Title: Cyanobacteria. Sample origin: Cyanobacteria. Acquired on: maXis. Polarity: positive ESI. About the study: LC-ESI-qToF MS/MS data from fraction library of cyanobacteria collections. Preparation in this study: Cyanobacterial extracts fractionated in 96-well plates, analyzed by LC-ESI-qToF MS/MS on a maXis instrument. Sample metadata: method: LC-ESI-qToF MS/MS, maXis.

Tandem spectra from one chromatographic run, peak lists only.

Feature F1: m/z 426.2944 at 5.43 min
Peak: 185.110 / 9; Peak: 199.123 / 9; Peak: 201.140 / 9; Peak: 211.125 / 11; Peak: 225.137 / 10; Peak: 252.166 / 11; Peak: 265.174 / 10; Peak: 278.178 / 11; Peak: 321.224 / 9; Peak: 335.249 / 16; Peak: 337.263 / 19; Peak: 378.293 / 22; Peak: 379.274 / 14; Peak: 396.301 / 100; Peak: 397.305 / 39; Peak: 398.306 / 21; Peak: 407.256 / 10; Peak: 423.297 / 12

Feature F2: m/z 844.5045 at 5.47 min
Peak: 278.146 / 7; Peak: 280.207 / 7; Peak: 351.230 / 7; Peak: 361.237 / 7; Peak: 366.197 / 8; Peak: 373.253 / 8; Peak: 389.278 / 9; Peak: 496.318 / 10; Peak: 508.807 / 7; Peak: 526.323 / 100; Peak: 527.326 / 62; Peak: 528.331 / 10; Peak: 542.800 / 8; Peak: 548.299 / 14; Peak: 549.303 / 8; Peak: 566.323 / 11; Peak: 605.287 / 7; Peak: 620.838 / 7

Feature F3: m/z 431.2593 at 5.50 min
Peak: 109.104 / 66; Peak: 113.060 / 90; Peak: 119.084 / 67; Peak: 124.007 / 71; Peak: 143.041 / 81; Peak: 171.105 / 87; Peak: 252.148 / 83; Peak: 281.147 / 77; Peak: 298.166 / 69; Peak: 317.185 / 100; Peak: 320.237 / 64; Peak: 332.314 / 67; Peak: 335.230 / 67; Peak: 349.134 / 86; Peak: 358.677 / 66; Peak: 383.181 / 76; Peak: 429.166 / 73; Peak: 429.277 / 97

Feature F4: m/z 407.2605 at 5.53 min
Peak: 65.018 / 32; Peak: 121.064 / 44; Peak: 151.074 / 37; Peak: 171.106 / 39; Peak: 196.112 / 38; Peak: 210.089 / 35; Peak: 223.229 / 33; Peak: 240.103 / 70; Peak: 247.130 / 44; Peak: 257.080 / 34; Peak: 279.755 / 34; Peak: 289.141 / 100; Peak: 293.205 / 42; Peak: 313.175 / 43; Peak: 341.210 / 55; Peak: 354.168 / 36; Peak: 377.147 / 32; Peak: 391.220 / 44

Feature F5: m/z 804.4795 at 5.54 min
Peak: 301.175 / 10; Peak: 313.162 / 6; Peak: 429.731 / 4; Peak: 436.290 / 5; Peak: 476.304 / 4; Peak: 501.191 / 4; Peak: 509.243 / 4; Peak: 521.055 / 4; Peak: 523.304 / 5; Peak: 526.324 / 100; Peak: 527.327 / 44; Peak: 528.327 / 7; Peak: 529.326 / 6; Peak: 548.309 / 16; Peak: 549.316 / 7; Peak: 552.357 / 4; Peak: 801.490 / 5; Peak: 802.508 / 6

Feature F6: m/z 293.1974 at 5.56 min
Peak: 121.064 / 100; Peak: 160.132 / 23; Peak: 172.066 / 13; Peak: 224.072 / 10; Peak: 233.157 / 11; Peak: 236.133 / 11; Peak: 240.099 / 15; Peak: 241.110 / 11; Peak: 258.111 / 29; Peak: 271.328 / 11; Peak: 271.748 / 13; Peak: 272.149 / 31; Peak: 275.204 / 15; Peak: 281.155 / 49; Peak: 282.149 / 10; Peak: 288.973 / 11; Peak: 290.158 / 46; Peak: 291.193 / 15

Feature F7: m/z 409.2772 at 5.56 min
Peak: 121.064 / 22; Peak: 142.076 / 6; Peak: 167.106 / 8; Peak: 273.160 / 6; Peak: 280.143 / 6; Peak: 282.137 / 7; Peak: 288.209 / 6; Peak: 289.142 / 14; Peak: 290.165 / 6; Peak: 295.160 / 12; Peak: 309.171 / 8; Peak: 315.125 / 6; Peak: 391.716 / 14; Peak: 394.723 / 6; Peak: 397.774 / 6; Peak: 405.892 / 8; Peak: 406.756 / 18; Peak: 407.275 / 100

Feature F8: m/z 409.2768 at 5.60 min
Peak: 105.072 / 7; Peak: 131.089 / 8; Peak: 147.116 / 9; Peak: 157.978 / 7; Peak: 169.109 / 8; Peak: 278.199 / 7; Peak: 281.151 / 16; Peak: 289.143 / 9; Peak: 290.847 / 10; Peak: 298.926 / 8; Peak: 353.802 / 7; Peak: 365.231 / 8; Peak: 366.960 / 9; Peak: 389.180 / 11; Peak: 390.286 / 9; Peak: 398.747 / 7; Peak: 404.954 / 8; Peak: 407.277 / 100

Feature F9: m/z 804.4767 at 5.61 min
Peak: 159.118 / 7; Peak: 181.116 / 7; Peak: 189.122 / 7; Peak: 247.021 / 8; Peak: 278.166 / 7; Peak: 301.176 / 16; Peak: 341.148 / 6; Peak: 360.247 / 7; Peak: 363.723 / 8; Peak: 391.146 / 8; Peak: 396.299 / 7; Peak: 417.192 / 7; Peak: 526.325 / 100; Peak: 527.325 / 38; Peak: 528.327 / 10; Peak: 548.306 / 11; Peak: 551.314 / 6; Peak: 644.323 / 8

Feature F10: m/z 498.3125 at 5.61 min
Peak: 227.118 / 13; Peak: 229.130 / 15; Peak: 239.116 / 18; Peak: 240.121 / 12; Peak: 243.143 / 12; Peak: 314.176 / 13; Peak: 321.196 / 15; Peak: 339.247 / 16; Peak: 340.245 / 19; Peak: 365.259 / 100; Peak: 366.263 / 35; Peak: 393.290 / 20; Peak: 407.296 / 17; Peak: 452.330 / 29; Peak: 453.326 / 14; Peak: 470.334 / 34; Peak: 488.295 / 12; Peak: 496.310 / 42

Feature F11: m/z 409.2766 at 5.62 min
Peak: 141.025 / 4; Peak: 157.027 / 4; Peak: 226.959 / 4; Peak: 261.207 / 4; Peak: 270.916 / 4; Peak: 281.150 / 5; Peak: 289.139 / 5; Peak: 309.205 / 6; Peak: 329.145 / 4; Peak: 365.231 / 4; Peak: 367.242 / 4; Peak: 382.298 / 5; Peak: 398.752 / 4; Peak: 406.298 / 9; Peak: 406.733 / 6; Peak: 407.217 / 6; Peak: 407.277 / 100; Peak: 407.766 / 9

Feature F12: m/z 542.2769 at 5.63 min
Peak: 133.065 / 41; Peak: 173.093 / 53; Peak: 181.127 / 44; Peak: 192.110 / 42; Peak: 213.129 / 66; Peak: 236.128 / 43; Peak: 344.198 / 42; Peak: 391.036 / 48; Peak: 409.237 / 100; Peak: 410.178 / 43; Peak: 453.315 / 42; Peak: 461.760 / 42; Peak: 476.284 / 42; Peak: 511.365 / 55; Peak: 526.305 / 42; Peak: 530.781 / 42; Peak: 540.190 / 48; Peak: 540.334 / 65

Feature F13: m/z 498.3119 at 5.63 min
Peak: 227.120 / 15; Peak: 229.133 / 15; Peak: 339.248 / 19; Peak: 365.259 / 100; Peak: 366.261 / 48; Peak: 367.262 / 19; Peak: 393.288 / 15; Peak: 394.295 / 15; Peak: 407.301 / 14; Peak: 411.301 / 14; Peak: 424.286 / 22; Peak: 452.325 / 42; Peak: 453.328 / 18; Peak: 470.336 / 45; Peak: 471.337 / 17; Peak: 480.319 / 13; Peak: 488.287 / 16; Peak: 496.313 / 58

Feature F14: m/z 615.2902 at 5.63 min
Peak: 121.070 / 34; Peak: 151.087 / 41; Peak: 277.188 / 33; Peak: 349.205 / 34; Peak: 356.138 / 35; Peak: 393.184 / 75; Peak: 424.263 / 35; Peak: 428.722 / 32; Peak: 432.952 / 32; Peak: 443.202 / 34; Peak: 463.258 / 35; Peak: 489.315 / 33; Peak: 538.092 / 32; Peak: 549.312 / 34; Peak: 561.230 / 36; Peak: 591.284 / 32; Peak: 597.305 / 100; Peak: 613.449 / 33

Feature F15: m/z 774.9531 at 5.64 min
Peak: 177.131 / 3; Peak: 212.129 / 4; Peak: 269.207 / 10; Peak: 295.786 / 4; Peak: 320.228 / 4; Peak: 343.233 / 4; Peak: 408.297 / 4; Peak: 409.293 / 5; Peak: 432.247 / 4; Peak: 436.309 / 4; Peak: 523.315 / 100; Peak: 523.818 / 55; Peak: 524.323 / 20; Peak: 524.819 / 16; Peak: 525.307 / 6; Peak: 526.316 / 4; Peak: 526.362 / 3; Peak: 773.408 / 4

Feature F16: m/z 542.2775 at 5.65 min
Peak: 107.057 / 16; Peak: 109.108 / 20; Peak: 173.013 / 15; Peak: 174.157 / 18; Peak: 185.091 / 14; Peak: 242.991 / 19; Peak: 272.238 / 15; Peak: 282.137 / 16; Peak: 308.177 / 17; Peak: 387.174 / 14; Peak: 451.487 / 14; Peak: 476.253 / 14; Peak: 476.304 / 14; Peak: 477.323 / 14; Peak: 481.769 / 15; Peak: 539.258 / 15; Peak: 540.144 / 14; Peak: 540.339 / 100

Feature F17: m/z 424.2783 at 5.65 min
Peak: 198.111 / 8; Peak: 199.123 / 9; Peak: 201.141 / 14; Peak: 211.122 / 16; Peak: 223.121 / 9; Peak: 239.120 / 9; Peak: 243.149 / 10; Peak: 268.194 / 10; Peak: 269.193 / 8; Peak: 280.189 / 11; Peak: 335.251 / 10; Peak: 337.262 / 11; Peak: 349.268 / 8; Peak: 370.155 / 9; Peak: 378.287 / 7; Peak: 396.302 / 100; Peak: 397.305 / 37; Peak: 424.284 / 8

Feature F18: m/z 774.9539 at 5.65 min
Peak: 319.219 / 4; Peak: 319.263 / 5; Peak: 322.242 / 4; Peak: 347.249 / 4; Peak: 384.246 / 4; Peak: 409.292 / 4; Peak: 436.290 / 6; Peak: 437.315 / 4; Peak: 467.186 / 4; Peak: 522.326 / 5; Peak: 523.317 / 100; Peak: 523.729 / 4; Peak: 523.818 / 75; Peak: 524.321 / 27; Peak: 524.820 / 9; Peak: 525.320 / 5; Peak: 525.817 / 6; Peak: 526.328 / 6

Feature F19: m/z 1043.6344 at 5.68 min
Peak: 526.325 / 93; Peak: 527.329 / 38; Peak: 528.327 / 6; Peak: 540.340 / 100; Peak: 541.344 / 44; Peak: 542.298 / 29; Peak: 542.349 / 11; Peak: 543.301 / 9; Peak: 544.299 / 4; Peak: 588.293 / 3

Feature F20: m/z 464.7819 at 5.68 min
Peak: 121.063 / 62; Peak: 121.106 / 35; Peak: 122.069 / 43; Peak: 133.060 / 35; Peak: 187.154 / 35; Peak: 251.137 / 72; Peak: 293.164 / 33; Peak: 323.157 / 33; Peak: 343.148 / 37; Peak: 352.239 / 35; Peak: 367.193 / 46; Peak: 407.221 / 37; Peak: 422.230 / 47; Peak: 422.280 / 53; Peak: 431.185 / 34; Peak: 433.755 / 33; Peak: 440.298 / 68; Peak: 463.196 / 100

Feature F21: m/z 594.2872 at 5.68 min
Peak: 191.109 / 4; Peak: 202.046 / 4; Peak: 244.087 / 4; Peak: 270.071 / 4; Peak: 300.094 / 4; Peak: 341.101 / 4; Peak: 341.193 / 4; Peak: 356.134 / 5; Peak: 382.165 / 4; Peak: 390.234 / 5; Peak: 469.257 / 4; Peak: 526.324 / 100; Peak: 527.328 / 24; Peak: 528.327 / 8; Peak: 529.335 / 5; Peak: 548.310 / 6; Peak: 591.239 / 9; Peak: 592.252 / 5

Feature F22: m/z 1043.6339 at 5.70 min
Peak: 526.325 / 100; Peak: 527.328 / 34; Peak: 528.330 / 8; Peak: 540.340 / 91; Peak: 541.343 / 37; Peak: 542.300 / 13; Peak: 543.304 / 5

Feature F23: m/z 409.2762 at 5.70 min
Peak: 93.962 / 6; Peak: 133.099 / 6; Peak: 152.954 / 9; Peak: 171.024 / 7; Peak: 213.089 / 11; Peak: 226.120 / 6; Peak: 261.194 / 6; Peak: 287.743 / 7; Peak: 291.061 / 6; Peak: 341.209 / 6; Peak: 358.828 / 7; Peak: 384.296 / 8; Peak: 386.429 / 6; Peak: 390.729 / 7; Peak: 406.256 / 7; Peak: 406.759 / 8; Peak: 407.217 / 29; Peak: 407.277 / 100

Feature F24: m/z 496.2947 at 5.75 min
Peak: 121.069 / 28; Peak: 163.054 / 27; Peak: 203.150 / 29; Peak: 219.151 / 27; Peak: 272.326 / 28; Peak: 304.165 / 28; Peak: 311.206 / 27; Peak: 338.206 / 36; Peak: 360.228 / 53; Peak: 360.277 / 25; Peak: 361.228 / 29; Peak: 365.257 / 100; Peak: 366.202 / 44; Peak: 366.255 / 36; Peak: 439.752 / 28; Peak: 454.294 / 31; Peak: 470.325 / 28; Peak: 489.790 / 54

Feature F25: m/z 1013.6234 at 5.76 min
Peak: 347.238 / 4; Peak: 348.232 / 3; Peak: 374.235 / 8; Peak: 375.234 / 4; Peak: 488.310 / 4; Peak: 496.315 / 20; Peak: 497.313 / 16; Peak: 498.312 / 7; Peak: 508.299 / 5; Peak: 512.309 / 6; Peak: 523.321 / 4; Peak: 526.320 / 15; Peak: 530.315 / 4; Peak: 530.817 / 5; Peak: 540.340 / 100; Peak: 541.343 / 33; Peak: 542.300 / 4; Peak: 542.342 / 7

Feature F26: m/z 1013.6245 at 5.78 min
Peak: 135.118 / 4; Peak: 374.238 / 13; Peak: 420.165 / 4; Peak: 487.310 / 10; Peak: 496.311 / 24; Peak: 497.318 / 4; Peak: 498.332 / 5; Peak: 508.809 / 4; Peak: 509.792 / 4; Peak: 511.302 / 6; Peak: 512.309 / 6; Peak: 526.322 / 11; Peak: 527.327 / 8; Peak: 530.326 / 5; Peak: 540.339 / 100; Peak: 541.342 / 31; Peak: 542.299 / 4; Peak: 542.352 / 11

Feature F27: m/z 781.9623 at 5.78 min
Peak: 288.159 / 10; Peak: 439.251 / 11; Peak: 496.309 / 10; Peak: 509.514 / 14; Peak: 522.324 / 10; Peak: 523.316 / 12; Peak: 523.811 / 31; Peak: 529.324 / 13; Peak: 530.321 / 100; Peak: 530.603 / 11; Peak: 530.824 / 60; Peak: 531.153 / 10; Peak: 531.321 / 28; Peak: 533.324 / 18; Peak: 535.321 / 13; Peak: 540.325 / 20; Peak: 702.286 / 11; Peak: 732.636 / 13

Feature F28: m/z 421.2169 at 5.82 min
Peak: 187.149 / 8; Peak: 266.164 / 8; Peak: 284.791 / 7; Peak: 290.161 / 11; Peak: 319.695 / 10; Peak: 335.239 / 12; Peak: 337.268 / 10; Peak: 344.226 / 11; Peak: 350.210 / 7; Peak: 359.218 / 20; Peak: 374.902 / 7; Peak: 378.296 / 12; Peak: 379.271 / 8; Peak: 395.294 / 10; Peak: 396.303 / 100; Peak: 397.308 / 21; Peak: 401.347 / 8; Peak: 419.240 / 52

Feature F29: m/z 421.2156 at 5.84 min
Peak: 145.079 / 8; Peak: 161.072 / 7; Peak: 253.177 / 7; Peak: 266.144 / 7; Peak: 272.155 / 8; Peak: 281.156 / 23; Peak: 288.167 / 9; Peak: 288.923 / 13; Peak: 290.157 / 8; Peak: 321.147 / 10; Peak: 325.264 / 9; Peak: 337.262 / 9; Peak: 339.233 / 10; Peak: 390.268 / 10; Peak: 396.301 / 74; Peak: 397.307 / 17; Peak: 418.755 / 13; Peak: 419.241 / 100

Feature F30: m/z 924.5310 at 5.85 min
Peak: 375.233 / 3; Peak: 526.323 / 100; Peak: 527.327 / 34; Peak: 528.328 / 10; Peak: 922.003 / 22; Peak: 923.022 / 6

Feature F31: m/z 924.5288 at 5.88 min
Peak: 245.937 / 4; Peak: 337.263 / 4; Peak: 346.234 / 5; Peak: 396.298 / 6; Peak: 420.226 / 8; Peak: 421.235 / 9; Peak: 425.303 / 4; Peak: 514.823 / 4; Peak: 526.323 / 100; Peak: 527.330 / 28; Peak: 528.326 / 12; Peak: 530.342 / 4; Peak: 540.340 / 9; Peak: 541.335 / 10; Peak: 769.221 / 4; Peak: 790.000 / 4; Peak: 922.009 / 24; Peak: 923.001 / 16

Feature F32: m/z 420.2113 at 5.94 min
Peak: 238.097 / 11; Peak: 239.105 / 7; Peak: 270.153 / 6; Peak: 272.158 / 10; Peak: 280.177 / 8; Peak: 281.157 / 8; Peak: 290.161 / 12; Peak: 306.162 / 7; Peak: 321.237 / 18; Peak: 322.191 / 44; Peak: 323.192 / 18; Peak: 343.220 / 13; Peak: 359.220 / 7; Peak: 396.301 / 100; Peak: 397.307 / 19; Peak: 398.303 / 7; Peak: 406.289 / 6; Peak: 411.772 / 7

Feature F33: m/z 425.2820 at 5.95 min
Peak: 114.989 / 6; Peak: 121.064 / 10; Peak: 161.109 / 6; Peak: 187.151 / 6; Peak: 200.129 / 8; Peak: 239.124 / 6; Peak: 241.164 / 7; Peak: 253.166 / 7; Peak: 288.161 / 6; Peak: 295.215 / 7; Peak: 297.171 / 11; Peak: 322.219 / 10; Peak: 323.213 / 7; Peak: 337.261 / 20; Peak: 355.212 / 6; Peak: 379.280 / 22; Peak: 396.301 / 100; Peak: 397.303 / 27

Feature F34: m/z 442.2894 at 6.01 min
Peak: 226.108 / 14; Peak: 283.216 / 13; Peak: 287.211 / 15; Peak: 311.217 / 12; Peak: 313.262 / 24; Peak: 314.201 / 15; Peak: 325.224 / 13; Peak: 341.258 / 34; Peak: 355.275 / 100; Peak: 356.275 / 36; Peak: 379.273 / 19; Peak: 397.288 / 19; Peak: 411.267 / 25; Peak: 411.325 / 17; Peak: 412.265 / 15; Peak: 414.310 / 76; Peak: 439.312 / 13; Peak: 440.284 / 13

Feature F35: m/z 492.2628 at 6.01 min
Peak: 135.081 / 5; Peak: 159.083 / 5; Peak: 163.079 / 5; Peak: 164.105 / 7; Peak: 182.103 / 5; Peak: 239.113 / 5; Peak: 254.122 / 5; Peak: 295.174 / 5; Peak: 360.214 / 5; Peak: 367.402 / 6; Peak: 369.152 / 5; Peak: 402.172 / 5; Peak: 413.953 / 6; Peak: 432.256 / 5; Peak: 473.292 / 13; Peak: 475.277 / 6; Peak: 489.307 / 7; Peak: 490.270 / 100

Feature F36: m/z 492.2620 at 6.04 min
Peak: 127.109 / 6; Peak: 145.102 / 6; Peak: 150.093 / 5; Peak: 164.103 / 6; Peak: 179.099 / 5; Peak: 188.187 / 6; Peak: 295.181 / 8; Peak: 296.185 / 10; Peak: 334.255 / 6; Peak: 343.218 / 7; Peak: 359.262 / 6; Peak: 370.698 / 5; Peak: 374.191 / 6; Peak: 387.189 / 5; Peak: 412.171 / 6; Peak: 455.741 / 5; Peak: 488.250 / 6; Peak: 490.270 / 100

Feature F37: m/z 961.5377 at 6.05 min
Peak: 156.989 / 8; Peak: 183.047 / 8; Peak: 218.921 / 8; Peak: 226.950 / 10; Peak: 296.183 / 12; Peak: 430.272 / 9; Peak: 444.305 / 8; Peak: 445.959 / 8; Peak: 490.315 / 10; Peak: 492.281 / 100; Peak: 493.284 / 51; Peak: 496.317 / 16; Peak: 497.311 / 9; Peak: 519.358 / 10; Peak: 526.319 / 12; Peak: 540.349 / 8; Peak: 615.318 / 8; Peak: 821.335 / 8

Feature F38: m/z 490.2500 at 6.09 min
Peak: 164.106 / 26; Peak: 165.108 / 36; Peak: 277.101 / 25; Peak: 295.176 / 37; Peak: 329.259 / 42; Peak: 330.241 / 32; Peak: 358.236 / 100; Peak: 359.238 / 27; Peak: 360.216 / 33; Peak: 360.242 / 26; Peak: 367.704 / 25; Peak: 374.228 / 58; Peak: 470.306 / 28; Peak: 471.316 / 28; Peak: 472.316 / 33; Peak: 474.275 / 25; Peak: 487.306 / 32; Peak: 488.308 / 42

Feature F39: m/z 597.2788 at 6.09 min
Peak: 267.086 / 100; Peak: 268.097 / 23; Peak: 281.193 / 21; Peak: 343.148 / 19; Peak: 361.251 / 19; Peak: 363.431 / 19; Peak: 375.179 / 19; Peak: 412.139 / 28; Peak: 434.278 / 18; Peak: 518.293 / 18; Peak: 527.324 / 19; Peak: 528.285 / 19; Peak: 551.385 / 21; Peak: 575.046 / 19; Peak: 578.276 / 19; Peak: 594.238 / 31; Peak: 594.334 / 28; Peak: 595.372 / 34

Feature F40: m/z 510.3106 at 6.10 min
Peak: 187.089 / 32; Peak: 188.103 / 26; Peak: 222.163 / 42; Peak: 241.131 / 32; Peak: 254.112 / 38; Peak: 270.176 / 27; Peak: 273.842 / 27; Peak: 311.209 / 35; Peak: 341.311 / 28; Peak: 344.200 / 56; Peak: 365.260 / 100; Peak: 366.264 / 27; Peak: 374.251 / 43; Peak: 399.201 / 32; Peak: 452.278 / 28; Peak: 468.318 / 37; Peak: 470.303 / 74; Peak: 508.242 / 64

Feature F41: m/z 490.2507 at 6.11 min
Peak: 164.107 / 90; Peak: 167.142 / 93; Peak: 168.144 / 15; Peak: 330.240 / 49; Peak: 331.249 / 15; Peak: 358.237 / 100; Peak: 359.240 / 44; Peak: 360.215 / 33; Peak: 458.238 / 15

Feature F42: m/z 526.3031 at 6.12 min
Peak: 147.919 / 50; Peak: 153.097 / 49; Peak: 171.074 / 51; Peak: 178.081 / 82; Peak: 227.091 / 94; Peak: 247.100 / 60; Peak: 334.973 / 50; Peak: 341.252 / 76; Peak: 344.197 / 77; Peak: 382.769 / 50; Peak: 390.233 / 100; Peak: 396.211 / 83; Peak: 443.178 / 60; Peak: 451.652 / 70; Peak: 457.260 / 65; Peak: 487.240 / 53; Peak: 510.252 / 50; Peak: 524.339 / 52

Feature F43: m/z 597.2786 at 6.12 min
Peak: 93.056 / 11; Peak: 107.048 / 10; Peak: 151.038 / 15; Peak: 161.068 / 14; Peak: 173.157 / 11; Peak: 199.132 / 11; Peak: 267.085 / 100; Peak: 267.126 / 11; Peak: 321.193 / 15; Peak: 353.208 / 15; Peak: 391.257 / 13; Peak: 421.705 / 11; Peak: 437.264 / 16; Peak: 451.783 / 12; Peak: 455.233 / 11; Peak: 464.253 / 18; Peak: 547.509 / 11; Peak: 559.213 / 11

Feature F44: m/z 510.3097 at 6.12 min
Peak: 172.031 / 31; Peak: 201.102 / 31; Peak: 237.108 / 31; Peak: 243.127 / 31; Peak: 344.200 / 36; Peak: 347.657 / 33; Peak: 362.246 / 34; Peak: 365.261 / 66; Peak: 374.249 / 50; Peak: 392.190 / 32; Peak: 455.216 / 31; Peak: 468.288 / 33; Peak: 479.295 / 31; Peak: 498.951 / 32; Peak: 507.251 / 63; Peak: 507.306 / 56; Peak: 508.247 / 100; Peak: 508.304 / 42

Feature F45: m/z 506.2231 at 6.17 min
Peak: 141.855 / 6; Peak: 148.936 / 7; Peak: 164.106 / 100; Peak: 165.057 / 7; Peak: 190.083 / 10; Peak: 289.075 / 7; Peak: 290.149 / 7; Peak: 337.161 / 6; Peak: 346.238 / 20; Peak: 347.238 / 21; Peak: 374.234 / 86; Peak: 375.235 / 23; Peak: 379.267 / 6; Peak: 471.306 / 8; Peak: 487.316 / 18; Peak: 488.273 / 7; Peak: 488.315 / 9; Peak: 504.321 / 9

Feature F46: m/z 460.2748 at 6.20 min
Peak: 111.041 / 70; Peak: 147.116 / 66; Peak: 161.080 / 72; Peak: 169.078 / 94; Peak: 204.028 / 78; Peak: 205.077 / 78; Peak: 246.080 / 67; Peak: 256.149 / 66; Peak: 259.171 / 79; Peak: 269.133 / 67; Peak: 329.195 / 70; Peak: 342.179 / 73; Peak: 369.182 / 76; Peak: 397.246 / 73; Peak: 410.307 / 100; Peak: 410.694 / 75; Peak: 452.281 / 67; Peak: 458.275 / 88

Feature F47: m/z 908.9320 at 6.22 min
Peak: 213.129 / 24; Peak: 227.097 / 22; Peak: 297.133 / 32; Peak: 525.284 / 22; Peak: 543.291 / 45; Peak: 575.319 / 72; Peak: 576.323 / 23; Peak: 581.243 / 24; Peak: 582.245 / 20; Peak: 594.296 / 21; Peak: 594.790 / 23; Peak: 603.296 / 32; Peak: 612.304 / 74; Peak: 612.809 / 48; Peak: 613.268 / 100; Peak: 614.274 / 33; Peak: 615.312 / 57; Peak: 616.313 / 23

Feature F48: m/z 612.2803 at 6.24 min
Peak: 267.083 / 6; Peak: 393.190 / 9; Peak: 437.264 / 6; Peak: 463.245 / 6; Peak: 543.294 / 4; Peak: 565.280 / 3; Peak: 575.320 / 4; Peak: 597.305 / 100; Peak: 598.306 / 25

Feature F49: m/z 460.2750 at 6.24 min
Peak: 119.060 / 72; Peak: 125.136 / 56; Peak: 143.024 / 58; Peak: 181.065 / 51; Peak: 182.087 / 53; Peak: 183.082 / 59; Peak: 215.087 / 61; Peak: 255.157 / 50; Peak: 277.215 / 86; Peak: 291.119 / 46; Peak: 317.146 / 51; Peak: 344.118 / 53; Peak: 372.232 / 46; Peak: 401.235 / 51; Peak: 434.290 / 51; Peak: 457.270 / 80; Peak: 458.213 / 60; Peak: 458.274 / 100

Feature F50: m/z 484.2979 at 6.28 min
Peak: 227.118 / 8; Peak: 229.132 / 5; Peak: 325.228 / 7; Peak: 330.179 / 4; Peak: 365.259 / 100; Peak: 366.263 / 26; Peak: 379.276 / 5; Peak: 397.285 / 17; Peak: 398.288 / 5; Peak: 424.296 / 13; Peak: 425.299 / 6; Peak: 438.310 / 7; Peak: 452.291 / 12; Peak: 453.294 / 6; Peak: 456.320 / 9; Peak: 458.337 / 9; Peak: 466.307 / 31; Peak: 467.310 / 11

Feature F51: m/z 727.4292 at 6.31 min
Peak: 179.107 / 54; Peak: 189.045 / 53; Peak: 192.020 / 50; Peak: 288.920 / 100; Peak: 299.067 / 47; Peak: 322.213 / 46; Peak: 322.238 / 53; Peak: 323.196 / 60; Peak: 353.207 / 49; Peak: 363.954 / 46; Peak: 367.238 / 53; Peak: 382.218 / 82; Peak: 411.941 / 52; Peak: 430.921 / 59; Peak: 458.102 / 48; Peak: 533.269 / 49; Peak: 570.340 / 63; Peak: 643.672 / 48

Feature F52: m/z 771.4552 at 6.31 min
Peak: 141.058 / 36; Peak: 199.148 / 43; Peak: 305.180 / 43; Peak: 315.144 / 100; Peak: 321.246 / 33; Peak: 322.235 / 40; Peak: 385.206 / 40; Peak: 407.245 / 34; Peak: 492.260 / 35; Peak: 555.195 / 38; Peak: 627.432 / 34; Peak: 684.802 / 33; Peak: 701.268 / 33; Peak: 709.290 / 64; Peak: 710.279 / 47; Peak: 711.280 / 56; Peak: 750.433 / 33; Peak: 769.657 / 33

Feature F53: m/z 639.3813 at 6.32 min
Peak: 111.081 / 76; Peak: 134.017 / 60; Peak: 193.103 / 62; Peak: 255.233 / 70; Peak: 258.138 / 74; Peak: 266.736 / 54; Peak: 271.994 / 54; Peak: 282.227 / 67; Peak: 283.915 / 60; Peak: 301.122 / 55; Peak: 329.148 / 58; Peak: 349.187 / 54; Peak: 361.222 / 55; Peak: 391.193 / 54; Peak: 553.291 / 100; Peak: 576.774 / 71; Peak: 610.219 / 54; Peak: 636.444 / 85

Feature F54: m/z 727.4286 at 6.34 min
Peak: 149.095 / 53; Peak: 158.968 / 64; Peak: 174.104 / 52; Peak: 219.172 / 50; Peak: 273.144 / 68; Peak: 274.159 / 100; Peak: 291.146 / 69; Peak: 355.183 / 57; Peak: 360.134 / 50; Peak: 375.191 / 50; Peak: 382.207 / 58; Peak: 391.229 / 57; Peak: 460.295 / 51; Peak: 526.339 / 52; Peak: 538.263 / 55; Peak: 586.320 / 62; Peak: 587.241 / 60; Peak: 724.515 / 53

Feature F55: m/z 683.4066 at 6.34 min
Peak: 149.095 / 75; Peak: 152.116 / 40; Peak: 184.133 / 42; Peak: 198.116 / 45; Peak: 267.098 / 44; Peak: 318.250 / 40; Peak: 332.177 / 40; Peak: 335.187 / 42; Peak: 393.894 / 39; Peak: 419.240 / 47; Peak: 454.298 / 48; Peak: 466.261 / 40; Peak: 471.259 / 41; Peak: 545.276 / 45; Peak: 587.362 / 40; Peak: 597.304 / 100; Peak: 615.312 / 55; Peak: 681.390 / 76

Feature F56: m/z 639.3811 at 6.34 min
Peak: 149.097 / 70; Peak: 157.104 / 64; Peak: 175.114 / 66; Peak: 214.122 / 61; Peak: 218.056 / 70; Peak: 239.150 / 66; Peak: 299.253 / 66; Peak: 316.247 / 68; Peak: 338.255 / 69; Peak: 356.247 / 62; Peak: 408.310 / 65; Peak: 411.134 / 69; Peak: 441.185 / 100; Peak: 461.696 / 68; Peak: 526.713 / 66; Peak: 574.240 / 62; Peak: 636.425 / 100; Peak: 637.374 / 78

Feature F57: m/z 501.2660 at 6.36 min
Peak: 164.108 / 54; Peak: 201.107 / 12; Peak: 203.122 / 11; Peak: 213.103 / 16; Peak: 246.961 / 30; Peak: 327.198 / 12; Peak: 329.255 / 22; Peak: 341.247 / 12; Peak: 346.238 / 17; Peak: 357.235 / 22; Peak: 374.231 / 32; Peak: 424.305 / 13; Peak: 456.321 / 12; Peak: 470.152 / 100; Peak: 470.308 / 16; Peak: 471.156 / 35; Peak: 487.303 / 21; Peak: 498.308 / 11

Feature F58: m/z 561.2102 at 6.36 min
Peak: 106.076 / 45; Peak: 121.029 / 54; Peak: 173.097 / 73; Peak: 198.102 / 43; Peak: 205.127 / 100; Peak: 216.062 / 49; Peak: 248.091 / 45; Peak: 263.130 / 57; Peak: 288.919 / 50; Peak: 365.284 / 46; Peak: 369.193 / 59; Peak: 374.203 / 49; Peak: 460.286 / 69; Peak: 485.150 / 45; Peak: 495.723 / 45; Peak: 525.266 / 45; Peak: 527.279 / 48; Peak: 558.334 / 45

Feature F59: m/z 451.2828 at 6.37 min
Peak: 239.152 / 19; Peak: 241.135 / 23; Peak: 290.188 / 19; Peak: 295.218 / 17; Peak: 300.175 / 21; Peak: 337.264 / 20; Peak: 339.216 / 17; Peak: 349.263 / 26; Peak: 353.259 / 24; Peak: 354.258 / 18; Peak: 365.260 / 31; Peak: 367.272 / 20; Peak: 408.298 / 100; Peak: 409.304 / 19; Peak: 424.292 / 29; Peak: 426.312 / 79; Peak: 427.315 / 20; Peak: 436.296 / 57

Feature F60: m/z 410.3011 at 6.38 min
Peak: 198.111 / 26; Peak: 211.124 / 62; Peak: 215.148 / 30; Peak: 223.121 / 38; Peak: 239.154 / 26; Peak: 240.166 / 26; Peak: 253.138 / 62; Peak: 270.157 / 51; Peak: 295.218 / 66; Peak: 309.227 / 29; Peak: 312.222 / 29; Peak: 339.279 / 41; Peak: 351.284 / 92; Peak: 352.279 / 59; Peak: 391.163 / 48; Peak: 393.290 / 100; Peak: 395.282 / 39; Peak: 407.317 / 38

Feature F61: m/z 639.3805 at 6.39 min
Peak: 161.088 / 52; Peak: 193.139 / 62; Peak: 201.065 / 62; Peak: 224.987 / 54; Peak: 278.117 / 64; Peak: 292.098 / 59; Peak: 319.116 / 57; Peak: 328.690 / 63; Peak: 361.275 / 69; Peak: 369.236 / 59; Peak: 374.239 / 58; Peak: 391.201 / 54; Peak: 393.314 / 57; Peak: 419.758 / 58; Peak: 553.309 / 100; Peak: 582.216 / 60; Peak: 593.182 / 54; Peak: 636.362 / 56

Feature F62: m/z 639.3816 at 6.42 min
Peak: 147.114 / 43; Peak: 163.084 / 41; Peak: 193.012 / 45; Peak: 214.124 / 53; Peak: 237.166 / 41; Peak: 254.150 / 44; Peak: 274.248 / 46; Peak: 374.220 / 48; Peak: 400.236 / 47; Peak: 432.323 / 48; Peak: 460.298 / 100; Peak: 461.299 / 45; Peak: 466.270 / 46; Peak: 506.253 / 53; Peak: 544.248 / 60; Peak: 569.343 / 46; Peak: 615.842 / 73; Peak: 637.352 / 71

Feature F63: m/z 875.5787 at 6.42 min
Peak: 351.280 / 10; Peak: 393.290 / 9; Peak: 410.318 / 96; Peak: 411.321 / 28; Peak: 412.323 / 4; Peak: 438.313 / 100; Peak: 439.316 / 28; Peak: 440.316 / 6

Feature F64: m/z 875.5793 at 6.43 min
Peak: 351.277 / 10; Peak: 393.290 / 10; Peak: 394.292 / 4; Peak: 410.316 / 100; Peak: 411.320 / 23; Peak: 412.323 / 5; Peak: 438.312 / 95; Peak: 439.314 / 24; Peak: 440.317 / 8

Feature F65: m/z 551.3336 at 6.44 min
Peak: 105.065 / 63; Peak: 108.059 / 71; Peak: 163.125 / 87; Peak: 192.131 / 74; Peak: 209.030 / 67; Peak: 215.092 / 68; Peak: 218.071 / 63; Peak: 227.162 / 67; Peak: 306.209 / 64; Peak: 308.186 / 82; Peak: 334.153 / 65; Peak: 343.180 / 67; Peak: 472.195 / 65; Peak: 474.226 / 100; Peak: 494.266 / 65; Peak: 499.298 / 68; Peak: 506.234 / 92; Peak: 543.200 / 64

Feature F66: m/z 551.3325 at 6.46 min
Peak: 135.046 / 34; Peak: 171.025 / 41; Peak: 207.040 / 41; Peak: 276.162 / 36; Peak: 306.258 / 37; Peak: 308.192 / 64; Peak: 313.189 / 35; Peak: 323.150 / 34; Peak: 373.162 / 36; Peak: 476.271 / 45; Peak: 506.234 / 100; Peak: 507.248 / 43; Peak: 529.498 / 39; Peak: 536.329 / 34; Peak: 538.359 / 35; Peak: 548.259 / 37; Peak: 548.314 / 49; Peak: 549.250 / 41

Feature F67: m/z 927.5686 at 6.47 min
Peak: 204.839 / 11; Peak: 356.679 / 8; Peak: 410.317 / 8; Peak: 433.312 / 8; Peak: 438.304 / 13; Peak: 439.307 / 10; Peak: 459.280 / 12; Peak: 460.292 / 52; Peak: 461.296 / 23; Peak: 462.297 / 12; Peak: 487.275 / 11; Peak: 490.270 / 100; Peak: 491.276 / 39; Peak: 492.267 / 68; Peak: 493.272 / 14; Peak: 505.930 / 11; Peak: 506.242 / 9; Peak: 925.024 / 8

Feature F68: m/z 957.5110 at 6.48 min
Peak: 490.270 / 100; Peak: 491.274 / 27; Peak: 492.268 / 33; Peak: 493.271 / 8

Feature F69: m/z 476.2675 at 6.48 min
Peak: 116.065 / 57; Peak: 117.067 / 45; Peak: 180.070 / 50; Peak: 183.098 / 46; Peak: 213.051 / 45; Peak: 249.115 / 48; Peak: 300.763 / 47; Peak: 301.184 / 48; Peak: 330.171 / 47; Peak: 366.099 / 55; Peak: 419.179 / 61; Peak: 427.315 / 75; Peak: 434.261 / 100; Peak: 446.241 / 47; Peak: 450.307 / 75; Peak: 458.299 / 48; Peak: 472.756 / 47; Peak: 473.349 / 46

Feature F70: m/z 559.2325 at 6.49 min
Peak: 135.043 / 98; Peak: 138.090 / 39; Peak: 139.091 / 35; Peak: 166.086 / 81; Peak: 188.064 / 36; Peak: 220.096 / 63; Peak: 247.115 / 33; Peak: 248.093 / 33; Peak: 249.095 / 48; Peak: 388.245 / 89; Peak: 389.251 / 32; Peak: 428.274 / 35; Peak: 490.275 / 100; Peak: 491.275 / 63; Peak: 492.267 / 91; Peak: 493.262 / 41; Peak: 523.273 / 47; Peak: 557.332 / 35

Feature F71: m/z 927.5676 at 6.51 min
Peak: 283.275 / 3; Peak: 409.195 / 4; Peak: 439.321 / 5; Peak: 458.279 / 5; Peak: 460.292 / 100; Peak: 461.294 / 22; Peak: 462.298 / 8; Peak: 475.880 / 4; Peak: 490.301 / 42; Peak: 491.306 / 23; Peak: 492.273 / 21; Peak: 493.270 / 4; Peak: 771.535 / 3

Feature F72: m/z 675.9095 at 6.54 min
Peak: 309.227 / 15; Peak: 351.280 / 23; Peak: 352.276 / 14; Peak: 379.710 / 14; Peak: 410.318 / 45; Peak: 411.317 / 31; Peak: 420.297 / 23; Peak: 438.310 / 30; Peak: 439.315 / 14; Peak: 442.273 / 15; Peak: 457.286 / 77; Peak: 457.785 / 43; Peak: 458.249 / 28; Peak: 458.281 / 29; Peak: 476.259 / 100; Peak: 477.260 / 46; Peak: 494.269 / 26; Peak: 495.272 / 14

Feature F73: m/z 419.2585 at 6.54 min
Peak: 134.070 / 45; Peak: 153.055 / 55; Peak: 221.129 / 49; Peak: 293.138 / 34; Peak: 296.893 / 53; Peak: 301.212 / 63; Peak: 305.200 / 49; Peak: 307.217 / 46; Peak: 321.863 / 44; Peak: 362.233 / 55; Peak: 378.292 / 54; Peak: 390.260 / 100; Peak: 392.166 / 66; Peak: 417.255 / 93

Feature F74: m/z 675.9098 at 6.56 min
Peak: 295.215 / 19; Peak: 307.223 / 7; Peak: 351.279 / 12; Peak: 377.302 / 10; Peak: 393.283 / 7; Peak: 410.316 / 41; Peak: 411.320 / 9; Peak: 420.299 / 15; Peak: 438.309 / 34; Peak: 446.250 / 9; Peak: 457.285 / 53; Peak: 457.785 / 38; Peak: 458.244 / 24; Peak: 458.290 / 16; Peak: 476.259 / 100; Peak: 477.266 / 21; Peak: 478.268 / 7; Peak: 494.271 / 15
